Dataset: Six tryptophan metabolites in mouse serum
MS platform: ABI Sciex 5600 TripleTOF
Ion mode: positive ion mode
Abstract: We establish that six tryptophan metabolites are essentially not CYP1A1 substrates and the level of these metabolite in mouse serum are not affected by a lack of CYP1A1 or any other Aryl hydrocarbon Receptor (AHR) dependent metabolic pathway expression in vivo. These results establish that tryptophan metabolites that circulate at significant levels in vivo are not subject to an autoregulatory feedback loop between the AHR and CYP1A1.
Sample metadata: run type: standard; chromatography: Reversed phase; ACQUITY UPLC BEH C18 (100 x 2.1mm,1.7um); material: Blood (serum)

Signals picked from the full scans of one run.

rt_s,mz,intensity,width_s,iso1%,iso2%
791,606.377,1.1e3,21,-,-
791,842.587,1.1e3,14,-,-
791,904.482,9.3e2,21,-,-
791,850.589,8.2e2,24,-,-
791,60.044,5.8e2,124,-,-
794,803.546,1.1e3,21,111,-
794,505.351,1.0e3,21,-,-
794,846.526,9.7e2,24,-,-
794,700.520,7.6e2,14,-,-
798,479.300,1.5e3,36,-,-
801,548.276,1.5e3,29,-,-
801,846.543,1.2e3,24,-,-
801,389.252,1.2e3,21,-,-
801,811.038,9.9e2,24,-,-
803,676.421,1.5e3,21,-,-
803,758.146,9.8e2,14,-,-
803,795.059,8.1e2,33,-,-
806,409.255,1.5e3,26,-,-
806,786.034,1.4e3,43,-,-
806,392.230,1.1e3,52,-,-
806,707.460,6.5e2,17,-,-
806,84.995,6.1e2,55,-,-
808,547.355,1.4e3,29,-,-
808,935.535,1.3e3,33,-,-
808,868.532,1.2e3,29,-,-
810,126.961,1.1e3,81,-,-
810,319.165,1.1e3,21,-,-
810,337.236,1.0e3,31,-,-
813,863.514,1.4e3,24,-,-
813,827.596,1.4e3,40,-,-
815,826.593,1.4e3,33,-,-
815,858.504,1.3e3,31,-,-
815,480.334,1.2e3,59,-,-
815,184.986,7.3e2,19,-,-
817,810.530,1.5e3,78,-,-
817,876.597,9.8e2,29,-,-
817,742.572,9.0e2,21,-,-
820,952.543,1.3e3,24,-,-
820,421.750,1.3e3,12,-,-
820,818.533,1.1e3,17,-,-
